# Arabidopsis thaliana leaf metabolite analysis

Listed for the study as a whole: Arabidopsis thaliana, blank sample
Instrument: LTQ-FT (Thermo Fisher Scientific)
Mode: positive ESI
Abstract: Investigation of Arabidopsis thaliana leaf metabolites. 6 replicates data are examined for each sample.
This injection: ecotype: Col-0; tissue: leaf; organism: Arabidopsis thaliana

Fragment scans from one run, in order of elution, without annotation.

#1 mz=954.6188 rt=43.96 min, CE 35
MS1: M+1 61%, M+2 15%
613.4302[100]
595.4335[14]
757.3612[6]
335.3615[5]
521.4604[2]

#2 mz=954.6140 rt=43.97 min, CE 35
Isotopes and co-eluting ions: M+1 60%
613.4590[100]
595.5311[13]
757.3256[6]
335.2286[5]
521.3474[3]
503.5352[3]
333.3001[2]
539.4585[2]
337.3826[2]

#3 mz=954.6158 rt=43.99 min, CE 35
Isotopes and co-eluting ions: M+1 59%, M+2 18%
613.4186[100]
595.3467[12]
757.3905[6]
335.3567[5]
337.1638[3]
521.4488[2]
503.3409[2]

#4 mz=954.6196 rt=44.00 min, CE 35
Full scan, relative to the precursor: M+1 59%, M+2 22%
613.3978[100]
595.4254[15]
757.2314[7]
335.3108[4]
521.4959[3]
539.4166[2]
337.2654[2]
503.3878[2]

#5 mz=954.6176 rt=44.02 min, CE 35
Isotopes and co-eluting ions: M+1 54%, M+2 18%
613.4199[100]
595.4836[15]
757.3282[8]
335.2623[5]
503.4627[2]
337.3218[2]
774.9026[2]

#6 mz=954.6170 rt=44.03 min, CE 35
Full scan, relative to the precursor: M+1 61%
613.4157[100]
595.5367[15]
335.3382[6]
757.1501[5]
521.4901[3]
337.1960[2]
503.3719[2]

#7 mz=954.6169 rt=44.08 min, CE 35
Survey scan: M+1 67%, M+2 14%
613.3952[100]
595.4575[14]
335.3301[6]
757.2087[5]
337.1856[3]

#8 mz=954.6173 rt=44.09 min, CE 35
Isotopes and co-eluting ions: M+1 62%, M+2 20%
613.4492[100]
595.4152[15]
757.2354[7]
335.1921[6]
503.3538[3]
521.5084[3]
337.2374[2]

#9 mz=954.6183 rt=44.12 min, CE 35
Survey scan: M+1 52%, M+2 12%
613.4722[100]
595.4904[14]
757.3436[6]
335.2713[6]
521.5232[3]
503.4340[2]

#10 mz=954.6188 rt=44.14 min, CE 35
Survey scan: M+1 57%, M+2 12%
613.3994[100]
595.5350[15]
335.3082[5]
757.4299[4]
521.4204[3]
503.4115[3]

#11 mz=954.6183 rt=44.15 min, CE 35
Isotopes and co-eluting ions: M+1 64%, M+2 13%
613.3986[100]
595.3631[13]
757.2723[6]
335.3610[4]
337.3553[3]
539.4577[2]
503.4177[2]
521.4340[2]

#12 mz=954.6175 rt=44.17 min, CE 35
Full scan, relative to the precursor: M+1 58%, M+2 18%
613.4365[100]
595.3998[12]
757.3179[6]
335.2622[5]
503.3930[2]
337.3974[2]
333.2340[2]

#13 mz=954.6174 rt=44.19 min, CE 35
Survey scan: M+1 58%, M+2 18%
613.4752[100]
595.5378[14]
757.2245[5]
335.3083[5]
521.4384[3]
503.5162[2]

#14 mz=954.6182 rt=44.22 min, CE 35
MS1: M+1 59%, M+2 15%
613.3951[100]
595.5048[14]
757.2997[6]
335.3062[5]
503.4695[3]
337.2003[2]
333.3361[2]

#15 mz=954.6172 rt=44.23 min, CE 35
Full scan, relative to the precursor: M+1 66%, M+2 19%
613.3931[100]
595.4757[15]
335.2276[5]
757.2560[5]
503.4022[3]
521.4530[3]
337.2079[2]

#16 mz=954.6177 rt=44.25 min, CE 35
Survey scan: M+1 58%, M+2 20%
613.3793[100]
595.4503[14]
335.3398[5]
757.4681[4]
521.4628[2]
503.4332[2]
337.3351[2]

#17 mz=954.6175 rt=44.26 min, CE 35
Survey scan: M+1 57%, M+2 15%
613.4190[100]
595.4308[15]
757.4104[6]
335.2407[5]
337.3488[3]
521.4870[3]
503.4767[2]
775.1737[2]

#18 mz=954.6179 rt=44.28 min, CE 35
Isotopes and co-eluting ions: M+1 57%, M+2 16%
613.4283[100]
595.4946[13]
757.2984[7]
335.3665[5]
503.3911[3]
337.2953[2]
521.4169[2]
333.3596[2]

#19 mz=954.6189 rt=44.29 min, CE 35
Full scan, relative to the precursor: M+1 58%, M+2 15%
613.4363[100]
595.4208[15]
757.2712[6]
335.2860[5]
521.4797[3]
503.3405[2]

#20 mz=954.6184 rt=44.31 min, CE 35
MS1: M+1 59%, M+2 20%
613.3963[100]
595.4318[13]
757.3127[6]
335.3121[5]
521.4519[2]

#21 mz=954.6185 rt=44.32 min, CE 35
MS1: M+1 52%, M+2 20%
613.4384[100]
595.4988[15]
757.3340[5]
337.3348[2]
503.3160[2]
521.4401[2]

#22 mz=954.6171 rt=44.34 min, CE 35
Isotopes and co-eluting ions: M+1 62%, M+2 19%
613.4512[100]
595.4529[16]
757.3000[5]
335.2297[4]
521.4337[3]
503.4866[2]
539.5192[2]

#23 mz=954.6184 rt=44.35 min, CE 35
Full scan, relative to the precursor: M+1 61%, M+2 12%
613.3970[100]
595.3875[15]
757.4451[6]
335.3193[5]
521.4242[2]
337.3234[2]

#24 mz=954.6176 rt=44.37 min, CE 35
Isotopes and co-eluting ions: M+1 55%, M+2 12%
613.4253[100]
595.4447[16]
757.2821[5]
335.3446[5]
503.4762[3]
521.5583[3]

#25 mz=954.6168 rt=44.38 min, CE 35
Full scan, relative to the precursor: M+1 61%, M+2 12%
613.4026[100]
595.5190[17]
757.2726[6]
335.2709[4]
521.3725[3]
503.4868[2]
337.3024[2]

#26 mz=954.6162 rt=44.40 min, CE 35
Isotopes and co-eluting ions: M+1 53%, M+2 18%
613.3908[100]
595.4246[15]
757.4476[6]
335.3038[4]
521.3744[3]
337.3362[2]
539.4498[2]
503.3568[2]

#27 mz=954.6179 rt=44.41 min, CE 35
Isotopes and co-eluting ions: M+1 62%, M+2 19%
613.4404[100]
595.5355[15]
757.3846[6]
335.2666[5]
337.3635[2]
521.4840[2]

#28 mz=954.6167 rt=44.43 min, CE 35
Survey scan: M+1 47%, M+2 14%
613.4197[100]
595.4615[15]
757.3206[6]
335.3242[4]
521.4078[2]
333.2362[2]
503.3834[2]

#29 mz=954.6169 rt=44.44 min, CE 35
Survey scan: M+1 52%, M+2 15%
613.3785[100]
595.4919[13]
757.3622[7]
335.1807[5]
521.4994[4]
503.4378[3]
539.3210[3]
333.3601[2]

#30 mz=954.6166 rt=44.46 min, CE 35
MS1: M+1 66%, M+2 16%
613.4557[100]
595.4474[15]
757.2745[6]
335.2839[4]
521.4662[4]
337.2889[2]
503.4225[2]

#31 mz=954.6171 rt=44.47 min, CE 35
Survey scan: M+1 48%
613.4023[100]
595.5129[15]
757.3179[6]
335.2530[5]
521.4180[3]
503.4488[3]

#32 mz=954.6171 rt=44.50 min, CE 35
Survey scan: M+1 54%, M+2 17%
613.4451[100]
595.5692[17]
757.3242[5]
335.3745[5]
521.3522[3]
539.3607[3]
337.2684[3]
503.4250[2]

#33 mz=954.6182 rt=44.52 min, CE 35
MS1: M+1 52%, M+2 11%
613.4022[100]
595.4642[15]
757.3037[6]
335.3089[5]
503.3258[3]
521.4036[2]

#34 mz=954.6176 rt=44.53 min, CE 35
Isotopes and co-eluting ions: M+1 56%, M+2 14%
613.3907[100]
595.4918[13]
757.2246[6]
335.3022[6]
337.2468[3]
503.4762[3]
521.3910[2]
333.2375[2]

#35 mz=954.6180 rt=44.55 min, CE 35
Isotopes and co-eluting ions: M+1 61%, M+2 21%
613.4157[100]
595.5284[15]
757.4951[6]
335.2518[5]
521.3359[3]
539.3634[3]
503.3972[2]
337.3052[2]

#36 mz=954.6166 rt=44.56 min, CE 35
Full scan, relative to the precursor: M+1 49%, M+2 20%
613.4147[100]
595.4648[14]
757.4315[5]
335.3547[4]
337.3299[3]
775.0326[2]
521.4025[2]

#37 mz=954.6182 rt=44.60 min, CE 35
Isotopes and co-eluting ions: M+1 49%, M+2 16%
613.3868[100]
595.4608[15]
757.3635[5]
335.3452[5]
521.3519[2]
503.3691[2]
337.2883[2]

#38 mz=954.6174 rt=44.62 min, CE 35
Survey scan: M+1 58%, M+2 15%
613.3939[100]
595.4444[14]
335.2986[5]
757.4253[5]
521.2537[2]
489.4104[2]
333.2576[2]
543.3953[2]

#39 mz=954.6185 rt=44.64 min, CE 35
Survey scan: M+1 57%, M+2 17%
613.4357[100]
595.4251[13]
757.3023[6]
335.2667[5]
489.3035[3]
521.4949[2]

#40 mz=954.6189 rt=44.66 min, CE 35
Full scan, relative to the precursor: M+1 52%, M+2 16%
613.4141[100]
595.4222[15]
335.3801[5]
757.4586[5]
503.4224[2]

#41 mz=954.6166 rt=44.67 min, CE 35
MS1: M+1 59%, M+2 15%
613.4510[100]
595.5051[14]
757.3729[6]
335.2472[5]
521.4161[3]
337.3077[2]
539.4630[2]

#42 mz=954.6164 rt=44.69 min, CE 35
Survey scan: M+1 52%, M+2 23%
613.4048[100]
595.5428[17]
757.2452[7]
335.3585[5]
521.4260[4]
503.4239[2]

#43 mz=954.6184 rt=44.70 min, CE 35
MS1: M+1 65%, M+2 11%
613.4258[100]
595.3699[15]
757.1825[6]
335.3041[5]
521.4341[3]
337.3236[2]
543.4023[2]
539.3925[2]
489.4092[2]

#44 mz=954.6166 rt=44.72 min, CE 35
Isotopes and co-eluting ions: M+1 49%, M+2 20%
613.3832[100]
595.4514[15]
335.3186[4]
757.5246[4]
521.4880[3]

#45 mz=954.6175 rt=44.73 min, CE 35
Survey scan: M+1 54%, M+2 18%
613.4177[100]
595.5280[16]
757.3531[6]
335.2622[6]
337.2868[3]
521.4711[2]
539.4368[2]

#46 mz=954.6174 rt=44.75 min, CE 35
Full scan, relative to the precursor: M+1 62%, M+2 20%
613.4349[100]
595.5143[14]
757.2675[6]
335.3683[5]
521.3820[3]
337.3726[2]
503.4138[2]
539.3892[2]
333.3813[2]

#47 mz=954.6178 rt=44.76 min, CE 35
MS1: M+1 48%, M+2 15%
613.4349[100]
595.5002[14]
335.2081[6]
757.3588[5]
521.4027[3]
503.2601[2]
337.2613[2]

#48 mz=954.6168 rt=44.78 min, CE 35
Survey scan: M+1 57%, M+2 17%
613.4677[100]
595.3896[14]
757.3644[6]
335.3088[5]
337.2929[3]
521.3812[2]
503.4055[2]
333.3499[2]

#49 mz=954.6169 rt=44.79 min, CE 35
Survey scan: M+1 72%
613.4355[100]
595.4912[14]
335.2998[5]
757.2501[5]
503.2808[2]
539.4629[2]
521.4237[2]
337.3203[2]

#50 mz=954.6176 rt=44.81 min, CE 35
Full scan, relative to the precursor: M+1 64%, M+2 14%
613.4150[100]
595.5280[15]
757.3716[6]
335.3001[6]
521.3867[3]
503.4900[2]
337.3654[2]

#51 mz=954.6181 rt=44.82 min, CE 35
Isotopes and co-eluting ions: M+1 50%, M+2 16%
613.4300[100]
595.4049[15]
757.2917[6]
335.2339[5]
521.4287[3]
489.5345[2]
